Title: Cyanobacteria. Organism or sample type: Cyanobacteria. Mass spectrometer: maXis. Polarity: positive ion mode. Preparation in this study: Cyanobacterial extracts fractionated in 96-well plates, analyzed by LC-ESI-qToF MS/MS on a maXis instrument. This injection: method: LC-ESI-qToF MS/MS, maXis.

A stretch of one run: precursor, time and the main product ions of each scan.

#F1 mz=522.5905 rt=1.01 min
MZ           Rel. Int.
522.5964     100
270.3131     3
184.8869     3
226.9538     2
388.8568     2
520.8237     2
455.3084     2
439.1478     2
508.4255     2
158.9635     1
231.0824     1
375.9715     1
150.1326     1
271.3203     1
404.2350     1
454.2869     1
454.9786     1
506.5558     1
230.8616     1
193.1142     1
298.3496     1
320.8784     1

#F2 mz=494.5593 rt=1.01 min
MZ           Rel. Int.
494.5657     100
226.9530     18
288.9196     9
362.9252     8
463.2733     5
272.3376     4
220.9372     4
158.9661     4
425.1224     3
463.7747     3
397.0959     3
489.8087     3
216.9404     3
405.2039     3
281.8691     3
360.8860     3
294.9286     3
357.9052     3
492.1417     3
218.9178     3
242.2865     3
446.9061     3

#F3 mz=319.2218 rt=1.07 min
MZ           Rel. Int.
162.9740     100
240.9883     43
180.9820     43
319.2228     22
259.0005     14
163.9804     12
242.9861     11
164.9068     8
213.0420     8
204.0065     8
317.2202     8
144.9571     7
257.1930     7
116.9637     7
238.9731     7
251.9122     7
260.9893     7
273.1862     7
164.9273     7
279.9982     6
239.9772     6
181.9894     6

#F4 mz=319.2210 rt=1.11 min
MZ           Rel. Int.
162.9741     100
240.9884     58
163.9748     18
180.9859     17
241.9903     11
282.1472     9
239.1363     8
137.0020     8
149.9428     8
160.1318     8
245.0105     8
280.1781     8
201.0212     7
306.0171     7
141.9132     7
220.9549     7
175.8717     6
242.9847     6
136.9521     6
258.9967     6
165.9590     6
164.9709     6

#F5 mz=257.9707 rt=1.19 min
MZ           Rel. Int.
178.9465     100
134.9570     62
196.9583     19
135.9554     17
198.9493     15
179.9454     15
118.9233     12
101.9426     11
199.9528     11
136.9472     9
156.1370     9
173.0793     9
256.2632     9
178.9783     8
223.0986     8
255.9651     8
105.9133     8
133.0989     8
176.0719     8
139.0374     8
182.9381     8
196.9359     8

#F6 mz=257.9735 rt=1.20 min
MZ           Rel. Int.
178.9462     100
134.9570     97
196.9580     18
104.9314     10
129.0906     10
136.9030     10
149.9401     10
102.9298     8
212.9536     8
135.8942     8
143.0914     8
197.0835     7
199.0954     7
137.9530     7
179.9421     7
176.9499     6
135.9605     6
164.9260     5

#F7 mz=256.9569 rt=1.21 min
MZ           Rel. Int.
178.9462     100
134.9559     59
196.9575     26
176.9486     11
137.0964     9
180.9423     9
152.9522     9
102.9298     8
219.2214     8
168.9593     8
144.9856     7
136.9543     7
171.0613     7
135.9535     7
179.9487     7
122.0877     6
197.0478     6
207.1739     6
256.9589     6
181.1551     6
132.9586     6
213.9643     6

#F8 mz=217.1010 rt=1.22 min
MZ           Rel. Int.
146.0067     100
137.0013     76
107.0013     39
217.1042     38
176.0087     32
140.9956     28
134.9570     27
97.9941      25
147.0050     20
138.0005     19
116.0049     18
148.0090     16
109.9974     13
139.0002     12
178.9464     12
155.0796     10
99.9869      10
136.8682     10
160.9109     10
98.9884      9
129.9923     9
215.0949     9

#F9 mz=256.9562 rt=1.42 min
MZ           Rel. Int.
178.9459     100
134.9561     41
196.9570     35
176.9520     26
180.9408     16
109.1016     10
214.9663     10
148.0839     10
212.9736     10
136.9596     9
197.0226     9
195.1720     9
163.9929     8
179.9489     8
181.1256     8
215.1969     8
155.1389     8
236.9342     8
197.1903     8
221.1143     8
197.9708     7
198.9578     7

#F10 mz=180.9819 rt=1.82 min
MZ           Rel. Int.
101.0028     100
141.9598     26
162.9734     18
144.9883     17
97.9673      14
134.9514     11
97.9804      9
114.9872     8
154.0919     7
105.9779     7
136.9122     7
98.9723      7
163.1120     7
95.9777      7
142.9627     7
158.9674     7
102.9979     6
140.0129     6
113.9651     6
140.9955     6
133.0644     6
134.9210     6

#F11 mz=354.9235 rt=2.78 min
MZ           Rel. Int.
354.9280     100
352.9277     47
339.9059     9
337.9097     8
144.1071     5
337.1220     5
266.1485     4
267.0601     4
164.0675     4
213.1371     4
353.1101     4
181.1294     4
275.0484     4
219.1059     4
241.0876     4
253.2842     4
277.0995     4
294.0571     4
135.0923     4
159.8090     4
195.0854     4
291.9891     4

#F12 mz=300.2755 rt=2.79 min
MZ           Rel. Int.
300.2777     100
140.1430     31
220.1044     28
219.0993     25
223.0906     22
263.7352     16
131.0880     12
161.1326     11
209.1473     11
221.1018     10
145.1038     10
263.2536     10
123.0834     10
164.0027     10
252.2044     10
256.0964     10
248.9978     10
291.1462     9
167.0910     9
191.1166     9
215.1497     9
98.9762      9

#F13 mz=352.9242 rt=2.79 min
MZ           Rel. Int.
352.9291     100
351.1793     22
337.9066     20
339.9008     20
351.2111     18
197.1144     15
351.1712     14
351.1542     13
351.1477     12
214.0912     9
243.1439     9
257.1296     9
314.1009     8
127.0744     8
212.0489     8
183.0616     7
201.1259     7
209.1289     7
239.1692     7
285.0755     7
216.0717     7
258.0929     7

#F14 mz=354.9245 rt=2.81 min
MZ           Rel. Int.
354.9273     100
352.9293     53
339.9000     11
337.9015     10
207.1387     5
274.9980     5
276.0079     5
353.1502     5
295.1176     4
337.1628     4
335.1815     4
167.1165     4
161.1298     3
241.0841     3
267.1198     3
203.1506     3
274.0145     3
204.0338     3
231.0766     3
225.1747     3
277.1440     3
109.1032     3

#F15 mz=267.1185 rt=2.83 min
MZ           Rel. Int.
267.1203     100
249.1468     20
193.0879     16
265.1418     14
205.0898     12
247.1262     11
149.0974     11
142.0807     11
189.0883     10
191.0227     10
149.0651     8
159.1284     8
127.0808     8
164.0814     7
229.1161     7
208.0792     7
209.0853     7
220.0994     7
227.0871     7
143.0265     7
196.9547     7
219.1382     7

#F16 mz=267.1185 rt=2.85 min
MZ           Rel. Int.
267.1219     100
193.0834     39
265.1397     24
167.0727     13
251.1297     13
154.0964     9
125.0607     9
163.1187     9
233.1191     9
168.0517     8
159.1164     8
205.0969     8
149.1582     8
249.1777     8
177.0885     7
180.1084     7
205.1611     7
147.0123     7
153.0211     7
203.0399     7
237.1538     7
164.0814     7

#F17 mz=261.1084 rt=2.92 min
MZ           Rel. Int.
261.1105     100
183.1348     18
231.0966     14
259.1243     13
135.0434     10
233.1153     10
183.0935     10
133.0639     9
159.0689     9
183.0410     9
134.9555     9
110.1054     9
206.0428     9
245.1990     9
248.1499     9
131.0899     8
225.1297     8
245.1180     8
143.0883     8
175.0137     8
180.0202     8
213.0639     8

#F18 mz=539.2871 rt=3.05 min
MZ           Rel. Int.
539.2897     100
537.2733     31
245.0866     19
519.2706     17
165.0232     15
201.0451     14
273.1579     13
275.1417     13
450.2693     13
169.1006     12
448.7106     12
263.0363     12
289.1111     12
302.1762     11
341.1525     11
162.0885     11
397.2405     11
506.2396     11
145.1022     10
244.1337     10
265.0739     10
276.1412     10

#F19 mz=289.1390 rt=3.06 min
MZ           Rel. Int.
289.1411     100
229.1207     20
287.1611     20
211.1289     14
273.2179     9
287.1206     9
133.0997     8
183.1120     8
160.1355     7
167.0829     6
189.1371     5
163.0774     5
210.1231     5
119.0839     5
145.1035     5
157.1125     5
191.0827     5
200.1063     5
147.1206     5
189.0167     5
249.1537     5
181.0976     5

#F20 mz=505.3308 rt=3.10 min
MZ           Rel. Int.
505.3330     100
157.0812     30
503.2643     24
181.1219     14
213.1189     14
120.0847     13
229.0826     13
190.0141     12
343.1995     12
224.1689     12
385.1713     12
477.5371     12
165.0999     11
171.1175     11
248.1248     11
261.1520     11
99.0451      11
211.0349     11
245.1582     10
259.1258     10
267.1033     10
295.1902     10

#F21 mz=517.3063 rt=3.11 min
MZ           Rel. Int.
517.3077     100
515.2924     22
515.2379     16
304.1855     11
178.1214     10
166.0831     10
119.0870     9
498.1974     9
269.1357     8
142.0782     8
273.1877     8
388.1303     8
500.2987     8
144.0947     7
129.1216     7
497.2578     7
146.1062     7
514.2565     7
441.2964     7
215.0819     7
239.1685     7
303.1598     7

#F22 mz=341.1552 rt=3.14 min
MZ           Rel. Int.
341.1559     100
301.1413     19
149.0212     9
237.1101     8
265.1029     8
175.1162     7
302.1407     7
279.1143     7
105.0684     5
265.1436     5
240.2325     5
305.1797     5
207.0987     4
261.1546     4
159.0595     3
110.0781     3
268.0113     3
274.7259     3
131.0807     3
161.0108     3
171.1213     3
299.1220     3

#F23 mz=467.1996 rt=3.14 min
MZ           Rel. Int.
248.1459     100
467.2035     64
249.1487     22
246.1279     14
451.1802     14
227.1091     12
223.1401     11
265.0965     10
400.2172     10
327.8810     10
420.2425     10
103.0463     10
240.1265     10
261.1514     10
311.1332     10
454.1783     10
120.0895     10
291.0942     10
459.2143     10
465.2931     10
379.1522     9
311.0945     9

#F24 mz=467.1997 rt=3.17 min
MZ           Rel. Int.
248.1462     100
467.2011     57
249.1521     24
345.1269     12
465.2064     10
138.0344     10
447.2423     9
203.9565     8
295.1524     8
287.1279     8
139.0764     8
335.1610     8
110.0739     8
187.1088     7
299.0461     7
394.6660     7
246.1282     7
329.1831     7
352.0906     7
244.1028     7
275.1382     7
167.0877     7

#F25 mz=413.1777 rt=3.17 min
MZ           Rel. Int.
413.1781     100
309.1331     14
205.0808     9
411.1697     8
401.1133     6
93.0670      6
177.0982     6
337.1681     6
191.0718     6
275.1217     6
163.1164     6
236.1368     6
147.1145     6
278.1606     6
356.1167     6
144.1160     6
268.2099     6
273.1478     6
287.1279     6
317.1121     6
345.1637     6
173.1385     5

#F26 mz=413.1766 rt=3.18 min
MZ           Rel. Int.
413.1777     100
259.1333     6
309.1287     6
236.1582     5
97.0663      5
334.0652     5
262.2137     5
212.0306     5
212.9822     5
383.2010     5
161.0966     5
269.0679     4
386.9112     4
165.1288     4
344.6868     4
181.1218     4
202.0933     4
337.1605     4
317.0589     4
337.0730     4
411.2900     4
207.1381     4

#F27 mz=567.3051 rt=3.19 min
MZ           Rel. Int.
549.2993     100
550.2974     35
551.2929     33
278.2119     23
565.2977     23
565.3804     18
567.3105     16
548.2820     14
309.1736     14
375.2001     13
449.2543     10
135.0269     10
189.1097     10
221.0922     10
399.1625     10
479.3435     10
173.1314     9
245.1145     9
405.1775     9
135.0796     9
293.2237     9
305.1958     9

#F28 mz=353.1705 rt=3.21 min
MZ           Rel. Int.
353.1706     100
351.1945     11
277.1377     10
335.1661     10
311.1610     8
273.1114     8
219.0871     8
273.1425     8
200.1118     8
200.1684     8
261.0256     8
156.0862     7
127.0760     7
330.0970     7
213.0779     7
291.1753     7
125.1026     7
204.0879     7
165.1362     7
292.2019     7
317.1601     7
331.0931     7

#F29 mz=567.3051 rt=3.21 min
MZ           Rel. Int.
549.2987     100
567.3065     55
550.3013     31
100.1089     22
278.2098     21
551.3140     19
295.2313     17
179.1076     17
531.2858     15
565.2941     15
340.1477     14
565.3951     13
188.1146     11
274.1254     11
564.3754     11
393.2036     11
559.8707     11
177.0883     10
315.2043     10
159.0065     10
563.3733     10
184.0881     10

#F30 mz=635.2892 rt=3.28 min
MZ           Rel. Int.
555.3329     100
204.1366     48
285.1954     36
556.3403     29
303.2148     16
157.0786     15
304.1948     14
633.2833     12
105.0724     11
320.1532     11
489.2774     11
358.1591     10
557.3294     10
131.0874     10
205.1423     10
258.1270     10
537.3317     10
63.9021      10
149.0582     10
269.1593     10
186.1317     9
529.0560     9

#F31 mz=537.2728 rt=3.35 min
MZ           Rel. Int.
537.2745     100
519.2686     20
534.3049     18
489.3076     17
535.3099     17
491.3162     12
263.2172     8
491.2672     8
194.1545     8
431.2697     8
521.2913     8
403.2451     7
210.1425     7
299.2253     7
535.2208     6
247.0598     6
100.1180     6
490.3201     6
283.0841     6
220.1493     6
492.3205     6
152.0597     6

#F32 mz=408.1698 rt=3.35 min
MZ           Rel. Int.
408.1719     100
117.0705     10
135.1219     8
222.1027     7
251.2033     7
249.1585     6
329.1668     6
156.0900     6
345.0715     6
321.0871     6
163.0680     6
351.1578     6
348.4070     6
373.2267     6
240.0988     6
253.0679     6
264.9411     6
268.1789     6
241.0589     6
314.1421     6
213.0492     6
263.0995     6

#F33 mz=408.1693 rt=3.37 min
MZ           Rel. Int.
408.1710     100
329.1691     6
337.1752     6
330.6833     4
162.0680     4
289.1785     4
286.1270     4
207.1008     4
367.0462     4
165.1202     4
195.0706     4
406.2017     4
287.0670     4
366.1012     4
201.1240     4
268.0860     4
311.1540     4
179.1077     4
181.0815     4
185.1320     4
366.1358     4
189.0522     4

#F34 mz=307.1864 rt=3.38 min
MZ           Rel. Int.
307.1887     100
167.0688     30
305.1646     7
137.0608     6
157.1049     6
271.1711     5
305.2055     5
177.0954     5
171.1122     5
208.2251     5
135.0061     5
179.1050     4
125.0959     4
237.0858     4
285.1515     4
172.1041     4
193.0272     4
109.0593     4
217.1736     4
273.1871     4
137.1001     4
181.1351     4

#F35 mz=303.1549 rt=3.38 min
MZ           Rel. Int.
303.1567     100
204.1782     13
301.1804     12
283.1687     11
260.1325     9
149.1359     8
186.1001     8
235.1254     8
270.1888     8
170.1243     8
192.0965     8
284.1810     8
134.9436     7
252.2103     7
284.2985     7
287.2121     7
111.0805     7
121.1014     7
295.1181     7
155.1056     7
188.1120     7
223.1358     7

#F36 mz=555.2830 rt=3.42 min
MZ           Rel. Int.
555.2858     100
284.1990     51
285.2036     12
381.1860     5
408.1763     5
451.3539     4
553.3119     4
107.0897     4
364.1659     4
195.0375     4
320.1571     4
336.1861     4
525.2957     4
537.9519     4
545.2750     4
231.0057     3
100.1097     3
223.0589     3
326.1675     3
516.1984     3
255.1398     3
230.0990     3

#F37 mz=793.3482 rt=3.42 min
MZ           Rel. Int.
408.1717     100
409.1742     31
410.1740     12
411.1724     2

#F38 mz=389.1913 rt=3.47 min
MZ           Rel. Int.
231.0983     100
343.1516     95
191.0692     68
245.1150     38
344.1566     32
205.0817     29
285.1475     29
389.1969     26
199.0721     20
151.0345     19
325.1420     19
232.1039     17
192.0709     17
303.1234     15
175.0745     14
140.0543     12
246.1199     11
157.0803     10
355.1881     10
139.0375     10
227.0987     9
159.0738     9

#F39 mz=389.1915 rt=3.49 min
MZ           Rel. Int.
191.0667     100
343.1503     85
231.0973     22
285.1439     22
344.1571     22
199.0733     21
355.1901     20
325.1411     19
245.1158     18
389.1966     17
303.1230     11
192.0717     11
205.0815     10
255.1363     9
387.2113     9
271.1330     9
232.0981     9
326.1459     8
151.0364     8
203.1122     8
154.1232     8
189.0851     8

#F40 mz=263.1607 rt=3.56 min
MZ           Rel. Int.
263.1627     100
261.1319     21
105.0678     15
121.0632     9
214.0991     8
215.1281     6
91.0618      5
185.1320     5
181.0546     5
246.1654     5
245.1546     5
240.1169     5
186.0077     5
209.1313     5
235.1405     5
243.0681     5
135.1147     5
261.2517     5
133.1002     4
116.0625     4
134.0664     4
154.0143     4

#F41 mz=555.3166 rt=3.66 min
MZ           Rel. Int.
211.0639     100
229.0736     81
297.1394     80
279.1275     62
315.1479     22
298.1372     19
281.1708     18
553.2681     16
329.1070     14
280.1357     14
212.0679     14
237.0796     12
181.0559     11
315.1880     11
247.0853     9
311.1749     9
187.0652     9
396.1815     9
209.0933     9
473.3129     9
537.2826     9
167.0806     9

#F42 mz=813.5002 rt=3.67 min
MZ           Rel. Int.
211.0641     100
555.3203     74
297.1357     73
279.1273     69
229.0746     66
556.3228     44
451.2390     35
298.1392     32
247.0855     26
452.2375     25
199.0666     20
280.1317     18
315.1466     16
383.1714     15
233.0687     13
295.1146     13
281.1359     13
557.3408     12
329.1215     11
195.0788     11
303.1546     11
353.1676     11

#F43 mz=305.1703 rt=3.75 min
MZ           Rel. Int.
204.1115     100
245.1147     36
305.1671     33
246.1163     12
259.1329     11
205.1181     10
303.1554     9
303.1970     7
107.0457     6
248.1730     6
218.1275     6
219.1284     6
233.1176     6
265.1707     6
287.1488     5
136.1392     5
148.1264     5
158.1093     5
163.0731     5
99.0450      5
153.0846     5
169.0900     5

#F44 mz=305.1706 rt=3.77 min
MZ           Rel. Int.
204.1139     100
305.1721     44
245.1143     43
205.1153     16
236.1037     12
107.0464     8
203.1046     8
163.0740     8
288.1687     7
246.1207     6
259.1313     6
121.1102     6
257.1622     5
235.9472     5
272.1422     5
82.0292      5
94.0664      5
155.0869     5
187.1470     5
229.1487     5
109.0240     5
133.1004     5

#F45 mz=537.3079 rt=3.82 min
MZ           Rel. Int.
537.3132     100
535.3251     31
473.3114     17
474.3087     12
262.2173     10
535.2070     9
360.2042     8
359.2046     8
334.2147     7
270.1816     7
301.1181     6
534.2039     6
217.1445     6
134.0638     6
283.1801     6
393.8600     5
429.1099     5
194.1517     5
201.0874     5
361.2074     5
376.9850     5
472.8730     5

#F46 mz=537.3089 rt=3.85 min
MZ           Rel. Int.
537.3141     100
473.3128     25
535.3216     16
474.3148     11
262.2167     7
359.2028     6
163.1113     5
148.0757     5
436.2960     4
353.2215     4
334.2173     4
435.3031     4
534.3232     3
281.1862     3
326.1817     3
299.0978     3
282.1917     3
509.2683     3
200.1008     3
139.0858     2
282.1182     2
382.2782     2

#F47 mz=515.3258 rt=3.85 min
MZ           Rel. Int.
515.3292     100
451.3291     31
513.2087     17
91.0600      12
427.7791     12
497.3322     12
146.0707     12
134.1028     12
249.0847     11
172.1239     11
187.1198     11
119.0839     10
241.1144     10
277.1326     10
178.1263     10
331.8031     10
452.3386     10
133.1050     9
143.0862     9
261.1513     9
304.8459     9
143.0595     9

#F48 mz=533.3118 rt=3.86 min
MZ           Rel. Int.
473.3144     100
262.2149     42
435.3089     38
248.1451     35
280.1710     33
247.1754     30
266.1501     30
173.1386     29
260.1038     28
246.0877     28
526.7741     28
266.2059     27
334.2092     26
451.1988     26
519.0065     26
143.0929     25
262.2621     25
446.1717     25
202.1189     25
289.1110     24
135.0825     24
194.1794     24

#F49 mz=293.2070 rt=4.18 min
MZ           Rel. Int.
293.2092     100
160.1327     19
291.1918     17
207.1016     10
125.0973     7
273.1858     7
171.1144     6
163.1134     5
119.0816     5
162.1438     5
105.0682     5
179.1463     5
155.0881     5
208.9607     5
112.0769     5
149.0952     5
173.0856     5
195.1432     5
239.0478     5
233.1703     5
147.0841     5
237.1602     5

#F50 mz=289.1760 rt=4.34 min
MZ           Rel. Int.
289.1778     100
131.0861     10
273.2147     7
158.1145     6
147.1157     5
241.1669     5
273.1863     4
153.0650     4
159.1205     4
99.0807      4
195.1290     3
211.0117     3
149.1359     3
247.1638     3
271.0991     3
139.0717     3
199.1502     3
217.1955     3
138.1017     3
229.2008     3
105.0751     3
268.2555     3

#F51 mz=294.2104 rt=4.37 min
MZ           Rel. Int.
294.2111     100
160.1345     68
292.1949     45
277.1823     39
241.1975     34
195.1538     29
168.1337     28
137.9846     28
275.1983     28
235.9775     26
276.2416     26
181.0546     26
274.1714     26
213.0895     25
153.0944     25
276.1870     25
174.1008     24
196.1031     24
138.0711     23
259.2119     23
236.0906     22
158.0993     22

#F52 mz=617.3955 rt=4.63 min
MZ           Rel. Int.
331.1845     100
332.1884     21
257.1135     15
313.1771     12
615.2809     8
258.1157     7
245.1130     7
216.1077     6
329.1662     6
488.2910     6
333.1941     6
615.3432     5
459.2134     5
309.2020     5
349.1161     4
232.0438     4
599.2347     4
469.2392     4
235.0916     4
348.1165     4
217.0502     4
390.2022     4

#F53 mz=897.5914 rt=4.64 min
MZ           Rel. Int.
611.3818     100
239.0944     84
307.1566     71
257.1059     62
325.1681     54
343.1780     35
507.3009     29
612.3855     21
275.1168     21
308.1619     20
331.1864     16
439.2392     16
508.2995     16
227.0978     15
613.3911     14
575.3673     14
240.0976     12
326.1761     11
409.2293     10
251.0970     10
440.2379     9
615.3549     9

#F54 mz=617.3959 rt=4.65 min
MZ           Rel. Int.
331.1873     100
257.1116     34
332.1892     28
313.1739     11
187.0720     8
245.1099     6
216.1092     6
261.0963     6
309.2091     6
333.1996     5
291.1902     5
258.1226     5
487.3019     5
613.3499     3
614.3460     3
314.1346     3
314.1727     3
231.0986     3
281.1726     3
285.0875     3
143.9344     3
423.2011     3

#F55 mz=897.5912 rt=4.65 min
MZ           Rel. Int.
325.1684     100
611.3828     79
239.0958     76
257.1054     51
307.1579     49
507.3018     34
612.3872     29
331.1852     26
343.1783     20
308.1614     17
439.2341     17
240.0960     16
613.3917     15
508.3029     14
617.3944     14
275.1157     11
326.1694     11
243.0897     11
575.3586     10
209.0840     9
261.0983     9
258.1067     9

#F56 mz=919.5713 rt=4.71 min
MZ           Rel. Int.
633.3662     100
639.3774     39
634.3647     39
347.1516     30
530.2856     28
529.2729     25
461.2218     19
365.1606     18
547.2888     18
556.7380     17
331.1860     17
216.1011     17
313.1761     17
343.2061     17
614.8979     16
116.9884     16
282.1496     15
521.2693     15
515.2687     15
616.3597     15
343.1249     14
359.2440     14

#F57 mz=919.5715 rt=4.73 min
MZ           Rel. Int.
633.3632     100
639.3873     46
634.3649     43
433.1861     36
529.2878     26
257.1097     22
434.1813     21
483.2682     18
501.2413     18
149.0580     17
533.1465     17
107.0461     17
331.1844     17
361.1480     16
223.1029     16
242.0730     16
251.0609     16
365.1695     16
384.2960     16
413.1926     16
632.9891     16
546.2733     16

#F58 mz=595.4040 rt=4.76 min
MZ           Rel. Int.
309.2042     100
310.2078     15
235.1313     15
149.0920     6
375.2256     6
311.1569     4
291.1947     4
325.1606     3
593.2812     3
236.1378     3
207.0994     3
307.1620     3
120.0825     2
343.1783     2
479.2559     2
377.2318     2

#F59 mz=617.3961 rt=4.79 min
MZ           Rel. Int.
331.1849     100
615.3000     25
332.1846     15
229.0813     13
217.0804     11
333.2050     11
467.2768     10
615.3559     9
366.1903     9
515.2377     8
188.0819     8
313.1747     8
439.2092     6
199.0687     6
103.9857     6
187.0672     6
149.0581     6
344.1178     6
45.0004      5
461.3145     5
149.1018     5
209.1163     5

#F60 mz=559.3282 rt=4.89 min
MZ           Rel. Int.
375.2283     100
376.2326     28
100.1111     17
120.0820     13
220.1335     11
377.2305     6
390.2378     4
221.1334     4
291.1960     3
211.1243     3
248.1277     3
199.1585     3
556.9311     3
208.1073     3
159.1170     2
369.1577     2
135.0800     2
233.1792     2
253.0073     2
375.8549     2
378.2465     2
150.0657     2

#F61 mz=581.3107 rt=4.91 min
MZ           Rel. Int.
581.3135     100
481.2600     9
334.1955     8
291.1886     3
303.1521     3
242.1143     3
461.2167     3
398.2062     3
207.1061     3
335.1933     2
482.2738     2
509.2550     2
306.1331     2
344.1661     2
189.1180     2
222.1500     2
261.1149     2
268.9864     2
491.5430     2
391.1688     2
198.0536     2
270.1039     2

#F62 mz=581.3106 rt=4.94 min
MZ           Rel. Int.
581.3145     100
334.1943     6
481.2618     6
265.1547     2
482.2675     2
303.1480     2
242.1161     2
335.1975     1
481.1915     1
304.1571     1
428.2512     1
481.1657     1
164.1142     1
537.3007     1
149.0874     1
173.0731     1
519.3228     1
129.0717     1
206.0883     1
505.4068     1
578.3323     1
309.2030     1

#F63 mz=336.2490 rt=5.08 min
MZ           Rel. Int.
336.2509     100
308.1502     33
194.1181     33
318.2409     26
164.1066     15
319.2463     12
229.1723     12
325.1553     12
291.2123     12
299.1460     11
191.1154     11
166.1159     11
177.1270     11
319.6612     10
112.0221     10
182.1170     10
334.2272     10
165.1153     9
181.1026     9
257.9794     9
259.1123     9
193.1292     9
